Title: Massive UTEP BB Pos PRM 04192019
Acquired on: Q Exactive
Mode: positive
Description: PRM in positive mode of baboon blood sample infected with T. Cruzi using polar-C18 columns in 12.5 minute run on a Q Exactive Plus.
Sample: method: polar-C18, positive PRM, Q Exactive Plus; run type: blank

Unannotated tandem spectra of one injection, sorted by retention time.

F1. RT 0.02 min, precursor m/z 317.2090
{[113.964,205], [196.859,258], [198.854,240], [206.886,181], [208.883,479], [242.864,225], [250.878,277], [252.848,190], [266.872,355], [270.859,130], [276.855,192], [281.860,474], [294.867,266], [296.829,122], [306.812,999], [307.811,302], [310.807,219], [312.822,308]}

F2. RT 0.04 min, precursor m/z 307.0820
{[55.935,121], [57.935,742], [70.058,70], [72.938,135], [84.960,174], [113.870,130], [113.964,197], [180.887,70], [182.888,210], [197.875,127], [197.891,160], [199.892,280], [208.882,136], [226.894,69], [237.872,74], [255.880,999], [278.898,217], [283.876,648]}

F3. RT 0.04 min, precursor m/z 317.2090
{[55.935,89], [72.938,104], [84.960,232], [90.948,71], [113.964,92], [208.882,95], [263.849,79], [265.866,70], [266.873,378], [276.858,209], [281.860,885], [283.875,297], [284.880,73], [293.860,999], [294.867,304], [299.871,113], [306.814,96], [311.872,90]}

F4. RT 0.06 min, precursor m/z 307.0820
{[57.935,887], [70.060,217], [72.938,74], [113.870,122], [113.964,94], [180.888,83], [182.888,286], [197.875,121], [197.891,109], [199.891,428], [208.883,95], [209.884,114], [217.901,91], [226.894,73], [255.881,999], [265.870,80], [278.896,233], [283.876,657]}

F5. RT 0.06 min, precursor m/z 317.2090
{[72.938,141], [84.960,85], [90.948,60], [113.964,96], [206.889,61], [208.883,119], [221.915,63], [226.893,81], [248.900,103], [250.877,86], [265.864,65], [266.873,408], [281.860,751], [282.857,77], [283.875,290], [293.860,999], [294.865,365], [299.870,118]}

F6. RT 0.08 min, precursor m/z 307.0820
{[55.935,93], [57.935,724], [70.059,98], [72.938,80], [84.960,79], [113.869,106], [182.888,253], [197.875,98], [197.891,109], [199.890,351], [208.883,258], [209.884,70], [217.902,89], [255.880,999], [265.873,106], [266.873,67], [278.898,215], [283.875,678]}

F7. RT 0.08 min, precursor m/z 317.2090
{[84.960,284], [94.971,55], [135.822,61], [159.107,62], [165.799,65], [208.883,96], [244.885,69], [248.900,109], [250.878,94], [252.846,73], [263.849,84], [265.863,70], [266.874,252], [281.860,830], [283.876,135], [293.859,999], [294.867,380], [299.871,73]}

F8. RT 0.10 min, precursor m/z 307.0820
{[55.935,80], [57.935,756], [70.059,186], [113.870,72], [180.888,120], [182.889,217], [197.875,184], [197.891,169], [199.891,346], [208.882,235], [209.884,111], [217.900,100], [226.894,72], [237.870,203], [253.864,103], [255.880,999], [278.896,199], [283.875,680]}

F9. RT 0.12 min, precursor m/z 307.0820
{[57.935,820], [70.060,125], [70.063,110], [113.870,133], [180.886,118], [182.888,234], [197.875,135], [197.891,137], [199.891,537], [208.883,254], [209.883,136], [217.901,102], [237.868,86], [255.880,999], [265.872,111], [266.873,81], [278.897,145], [283.875,792]}

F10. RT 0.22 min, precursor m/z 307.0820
{[57.935,594], [58.933,124], [70.061,292], [84.960,283], [113.869,214], [182.888,319], [197.875,145], [197.892,75], [199.891,510], [208.883,74], [217.901,233], [225.870,95], [237.870,135], [255.881,999], [256.879,98], [266.870,76], [278.898,252], [283.876,763]}

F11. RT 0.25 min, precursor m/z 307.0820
{[57.935,157], [70.060,60], [90.977,999], [238.906,105], [255.880,174], [283.876,127]}

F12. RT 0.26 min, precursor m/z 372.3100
{[90.977,999], [158.964,121], [226.951,43], [236.906,232], [304.894,48]}

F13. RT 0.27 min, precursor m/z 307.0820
{[57.935,347], [70.060,221], [84.960,99], [90.977,999], [113.869,59], [113.878,50], [123.911,47], [182.887,51], [197.875,57], [199.891,109], [211.863,51], [217.900,72], [238.909,120], [255.880,378], [260.888,88], [278.898,52], [283.875,270]}

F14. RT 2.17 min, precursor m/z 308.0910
{[51.463,294], [53.931,260], [69.572,284], [70.019,999], [70.022,600], [92.674,267]}

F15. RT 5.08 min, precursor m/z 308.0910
{[53.841,176], [64.621,174], [70.022,999], [77.439,179], [160.126,188]}

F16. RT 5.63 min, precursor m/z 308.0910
{[70.020,527], [70.024,999], [111.133,254], [146.180,266]}

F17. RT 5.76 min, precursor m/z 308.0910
{[59.050,580], [70.023,999], [84.960,486], [109.848,494], [294.735,478]}

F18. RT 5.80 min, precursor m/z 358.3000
{[57.070,58], [133.925,62], [182.915,64], [209.105,62], [209.133,67], [237.143,64], [249.066,73], [342.196,999], [343.203,109], [350.070,62]}

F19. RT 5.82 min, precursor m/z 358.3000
{[58.016,88], [96.925,91], [137.168,99], [149.044,94], [342.196,999], [343.202,431]}

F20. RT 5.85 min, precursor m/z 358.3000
{[65.031,141], [71.086,153], [237.139,188], [251.817,150], [342.197,999], [343.200,185]}

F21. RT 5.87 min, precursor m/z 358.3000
{[57.920,156], [90.983,158], [108.091,148], [326.857,170], [342.195,999], [343.202,241]}

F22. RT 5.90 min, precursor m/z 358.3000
{[134.953,169], [207.891,159], [342.196,999]}

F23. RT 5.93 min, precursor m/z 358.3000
{[90.949,158], [259.121,185], [342.196,999]}

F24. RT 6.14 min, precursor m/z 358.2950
{[81.070,443], [184.074,711], [325.085,448], [342.197,999]}

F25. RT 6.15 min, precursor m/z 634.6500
{[67.908,68], [86.097,396], [125.000,328], [126.972,67], [184.073,999], [300.318,63], [309.951,66]}

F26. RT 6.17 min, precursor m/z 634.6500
{[86.097,490], [125.000,386], [154.846,63], [184.073,999], [207.004,62], [461.739,66], [616.841,66]}

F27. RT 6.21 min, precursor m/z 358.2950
{[56.965,204], [76.893,190], [86.097,249], [152.863,210], [184.073,466], [250.105,201], [342.197,999]}

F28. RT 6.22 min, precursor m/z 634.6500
{[60.906,44], [69.961,43], [86.097,427], [125.000,263], [140.847,50], [167.130,50], [184.073,999], [308.810,53], [461.253,60], [621.211,54], [627.819,57]}

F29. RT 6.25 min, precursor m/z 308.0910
{[57.075,230], [58.056,266], [70.020,504], [70.024,999], [84.960,309], [88.871,230], [163.088,254], [220.906,284], [273.060,294]}

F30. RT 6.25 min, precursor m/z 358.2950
{[83.981,550], [86.097,668], [124.999,644], [178.053,508], [184.073,999], [195.225,539], [342.194,874]}

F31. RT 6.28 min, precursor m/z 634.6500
{[73.976,41], [86.097,457], [125.000,179], [135.918,40], [184.073,999], [185.077,54], [249.086,55], [410.149,50]}

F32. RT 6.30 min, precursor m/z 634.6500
{[60.082,47], [86.097,456], [125.000,295], [184.073,999], [249.906,47], [256.055,54], [563.349,58]}

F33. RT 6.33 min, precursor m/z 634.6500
{[86.097,380], [114.973,50], [125.000,271], [184.073,999], [199.065,51]}

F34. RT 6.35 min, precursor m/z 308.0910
{[70.021,999], [243.923,297], [283.197,213]}

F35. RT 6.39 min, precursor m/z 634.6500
{[71.073,41], [86.097,339], [125.000,196], [184.073,999], [419.078,45], [450.753,46]}

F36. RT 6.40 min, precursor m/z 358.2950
{[86.097,214], [115.034,153], [139.823,163], [149.061,191], [184.073,999], [342.196,796]}

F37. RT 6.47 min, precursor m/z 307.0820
{[57.936,776], [67.995,436], [70.065,908], [70.069,929], [95.086,566], [222.873,421], [255.880,999], [283.873,510]}

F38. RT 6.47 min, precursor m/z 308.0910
{[70.021,999], [70.025,349], [110.122,199], [110.129,210], [156.890,197], [186.217,205], [220.906,279], [287.315,242]}

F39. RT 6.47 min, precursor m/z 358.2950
{[50.074,149], [86.097,292], [130.828,142], [184.073,999], [269.247,377], [342.196,668]}

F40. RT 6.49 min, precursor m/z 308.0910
{[95.086,447], [96.054,494], [202.894,578], [243.921,999], [260.176,518]}

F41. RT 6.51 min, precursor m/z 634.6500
{[86.097,400], [125.000,287], [184.073,999]}

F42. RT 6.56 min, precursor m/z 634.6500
{[71.074,48], [86.097,413], [125.000,201], [184.073,999]}

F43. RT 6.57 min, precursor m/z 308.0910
{[56.965,537], [57.071,721], [71.086,444], [101.991,363], [104.108,639], [131.002,737], [141.136,434], [169.045,482], [184.073,999], [232.201,492], [237.107,471], [249.222,379], [288.160,705]}

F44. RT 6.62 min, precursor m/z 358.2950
{[86.097,388], [125.000,271], [184.073,999], [264.270,201], [342.197,729], [343.203,165]}

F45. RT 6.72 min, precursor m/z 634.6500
{[86.097,425], [125.000,196], [184.073,999]}

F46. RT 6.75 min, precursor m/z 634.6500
{[60.081,50], [71.074,47], [86.097,433], [104.107,48], [125.000,298], [184.073,999]}

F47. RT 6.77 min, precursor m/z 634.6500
{[60.082,46], [86.097,452], [125.000,320], [184.073,999]}

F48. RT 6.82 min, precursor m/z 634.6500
{[86.097,455], [125.000,265], [184.073,999]}

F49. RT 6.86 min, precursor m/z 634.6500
{[60.082,42], [71.073,45], [86.097,423], [104.108,47], [125.000,310], [184.073,999]}

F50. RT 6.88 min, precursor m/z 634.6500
{[71.074,40], [86.097,361], [125.000,277], [184.073,999]}

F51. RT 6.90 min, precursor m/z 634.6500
{[86.097,331], [125.000,252], [184.073,999]}

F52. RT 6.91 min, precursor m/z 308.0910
{[53.945,205], [70.021,383], [70.025,744], [220.906,999]}

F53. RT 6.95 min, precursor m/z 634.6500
{[86.097,383], [125.000,217], [184.073,999]}

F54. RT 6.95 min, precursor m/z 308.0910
{[70.024,999], [220.906,746], [271.029,411]}

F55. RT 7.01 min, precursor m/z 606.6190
{[67.055,48], [83.086,42], [86.097,371], [98.985,53], [125.000,114], [184.073,999], [205.867,53], [227.752,54]}

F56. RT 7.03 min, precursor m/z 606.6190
{[86.097,370], [104.107,48], [125.000,238], [162.037,48], [184.073,999], [186.908,43], [279.168,50], [579.569,66]}

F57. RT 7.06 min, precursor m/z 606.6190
{[86.097,412], [125.000,224], [184.073,999]}

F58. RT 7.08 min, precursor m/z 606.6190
{[60.082,41], [86.097,304], [125.000,250], [184.073,999]}

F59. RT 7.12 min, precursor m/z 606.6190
{[74.010,49], [81.950,48], [86.097,396], [107.944,51], [125.000,253], [184.073,999], [304.320,53], [361.143,55], [389.903,62], [423.811,54]}

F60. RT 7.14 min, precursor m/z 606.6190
{[70.019,44], [86.097,499], [125.000,198], [184.073,999], [247.204,59], [459.175,56], [579.271,60]}
